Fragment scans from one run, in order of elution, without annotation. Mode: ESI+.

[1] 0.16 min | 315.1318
Major at m/z 149.058.
Moderate at m/z 150.059 / 173.974.
Minor at m/z 97.097 / 134.963 / 163.105 / 195.039 / 212.900 / 212.997 / 216.881 / 222.931 / 257.006 / 257.097 / 259.884 / 279.174 / 291.945 / 293.214.

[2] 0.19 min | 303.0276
Major at m/z 261.006 / 262.003.
Moderate at m/z 201.964 / 202.969 / 218.977 / 219.982 / 233.010 / 242.989 / 263.002 / 264.001 / 275.037 / 276.040.
Minor at m/z 182.963 / 214.994 / 220.980 / 232.924 / 234.015 / 257.929.

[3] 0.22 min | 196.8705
Major at m/z 80.943 / 136.047 / 196.873.
Moderate at m/z 83.016 / 154.936 / 159.017.
Minor at m/z 82.947 / 112.854 / 114.892 / 136.927 / 138.902 / 161.051 / 176.058 / 180.073.

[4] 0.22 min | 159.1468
Major at m/z 90.973 / 100.072 / 159.147.
Minor at m/z 82.940 / 83.041 / 98.900 / 116.042 / 136.009 / 136.055.

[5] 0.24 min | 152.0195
Major at m/z 76.070 / 152.018.
Minor at m/z 77.072 / 110.005 / 129.014.

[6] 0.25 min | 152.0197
Major at m/z 76.070.
Moderate at m/z 152.019.
Minor at m/z 77.074 / 128.015.

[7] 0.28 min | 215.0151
Major at m/z 215.015.
Minor at m/z 76.071 / 83.016 / 84.052 / 84.075 / 123.017 / 126.083 / 130.117 / 142.088 / 144.083 / 154.942 / 155.041 / 175.119 / 175.141 / 180.905 / 196.996 / 200.085.

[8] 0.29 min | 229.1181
Major at m/z 229.118.
Moderate at m/z 132.063.
Minor at m/z 76.073 / 86.093 / 114.059 / 115.067 / 116.065 / 126.085 / 157.046 / 166.088 / 169.033 / 170.033 / 182.088 / 189.159 / 196.064 / 211.067 / 211.134 / 227.125.

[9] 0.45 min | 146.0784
Major at m/z 86.055.
Moderate at m/z 128.068 / 146.079.
Minor at m/z 87.039 / 87.057 / 104.068 / 119.012.

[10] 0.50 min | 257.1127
Major at m/z 257.113.
Moderate at m/z 125.067 / 240.083.
Minor at m/z 98.980 / 101.067 / 137.015 / 181.943 / 195.148 / 196.095 / 197.036 / 204.942 / 211.115 / 238.090 / 239.150 / 240.041.

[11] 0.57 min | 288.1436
Major at m/z 288.143.
Moderate at m/z 85.022.
Minor at m/z 109.029 / 120.962 / 127.037 / 136.038 / 169.088 / 188.074 / 192.063 / 207.028 / 229.067 / 230.073 / 245.028 / 259.042 / 267.019 / 268.794 / 269.125 / 278.940.

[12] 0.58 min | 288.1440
Major at m/z 288.144.
Moderate at m/z 229.070.
Minor at m/z 85.022 / 100.095 / 116.067 / 120.959 / 122.023 / 127.032 / 128.035 / 144.099 / 168.083 / 173.098 / 224.966 / 226.070 / 227.053 / 229.038 / 251.051 / 269.167.

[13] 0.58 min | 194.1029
Major at m/z 194.105.
Moderate at m/z 179.109.
Minor at m/z 89.054 / 124.046 / 129.014 / 133.101 / 138.985 / 145.926 / 149.038 / 163.086 / 172.993.

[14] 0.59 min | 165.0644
Major at m/z 165.065.
Moderate at m/z 124.049.
Minor at m/z 95.043 / 123.025 / 128.077 / 138.050 / 139.023 / 148.013 / 148.034 / 149.993 / 151.043.

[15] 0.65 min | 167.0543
Major at m/z 120.077 / 167.054.
Minor at m/z 110.030 / 121.081 / 149.056.

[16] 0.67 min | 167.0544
Major at m/z 120.077 / 167.055.
Minor at m/z 110.031 / 121.080 / 131.045 / 149.058.

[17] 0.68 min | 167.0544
Major at m/z 120.077 / 167.055.
Minor at m/z 110.030 / 121.080 / 131.046.

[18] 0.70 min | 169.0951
Major at m/z 169.096.
Minor at m/z 111.036 / 114.066 / 120.077 / 141.094 / 150.018 / 151.092 / 154.064 / 156.134.

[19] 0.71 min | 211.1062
Major at m/z 211.106.
Moderate at m/z 170.081 / 185.101 / 189.012.
Minor at m/z 84.039 / 84.071 / 87.038 / 110.067 / 137.017 / 151.034 / 165.061 / 175.019 / 175.917 / 191.081.

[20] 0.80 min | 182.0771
Major at m/z 182.079.
Moderate at m/z 113.962 / 141.956.
Minor at m/z 112.951 / 136.942 / 137.078 / 159.969.

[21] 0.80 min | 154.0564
Major at m/z 100.070 / 112.044 / 113.960 / 118.926 / 136.927.
Moderate at m/z 146.972.

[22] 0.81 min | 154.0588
Major at m/z 112.047 / 154.055.
Moderate at m/z 129.951.
Minor at m/z 113.961 / 126.995 / 131.949 / 136.027 / 136.928 / 137.063.

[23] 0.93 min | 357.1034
Major at m/z 181.070 / 357.108.
Moderate at m/z 182.074 / 247.090.
Minor at m/z 130.073 / 138.056 / 163.073 / 171.924 / 202.057 / 210.089 / 219.094 / 223.080 / 255.038 / 264.982 / 266.041 / 276.950 / 291.019 / 339.089.

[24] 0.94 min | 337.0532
Major at m/z 142.029 / 179.033 / 180.016 / 199.021 / 228.941 / 239.927 / 242.101 / 310.016 / 337.054.
Moderate at m/z 160.913 / 161.017 / 168.983 / 241.068 / 256.016 / 283.906 / 295.843 / 296.977 / 335.091.

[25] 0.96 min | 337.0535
Major at m/z 86.084 / 121.025 / 129.955 / 142.943 / 159.067 / 161.023 / 172.949 / 199.023 / 202.017 / 214.979 / 218.051 / 240.026 / 242.958 / 251.987 / 267.989 / 270.031 / 296.881.

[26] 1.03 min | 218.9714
Major at m/z 100.070 / 105.026 / 121.026 / 136.079 / 172.950 / 175.086 / 176.065 / 177.930 / 195.973 / 200.093.

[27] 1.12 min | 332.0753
Major at m/z 149.058.
Moderate at m/z 199.019 / 332.071.
Minor at m/z 130.080 / 137.055 / 137.086 / 150.063 / 155.125 / 175.100 / 181.017 / 185.101 / 214.077 / 219.969 / 264.977 / 269.125 / 292.076 / 295.233 / 316.969.

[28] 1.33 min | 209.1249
Major at m/z 209.125.
Minor at m/z 207.108.

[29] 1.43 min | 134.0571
Major at m/z 134.057.
Minor at m/z 77.032 / 78.042 / 106.059 / 109.021.

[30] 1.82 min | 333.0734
Major at m/z 149.056 / 169.004 / 201.027.
Moderate at m/z 141.010.
Minor at m/z 97.016 / 133.042 / 150.060 / 175.079 / 191.084 / 193.927 / 202.031 / 214.965 / 221.092 / 233.145 / 234.054 / 254.865 / 289.079 / 310.143.

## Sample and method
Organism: Homo sapiens
Instrument: maXis
Study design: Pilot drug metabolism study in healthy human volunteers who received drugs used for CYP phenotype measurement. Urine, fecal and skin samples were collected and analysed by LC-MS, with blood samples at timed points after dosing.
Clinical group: healthy
Material: urine
Title: DrugMetabolism
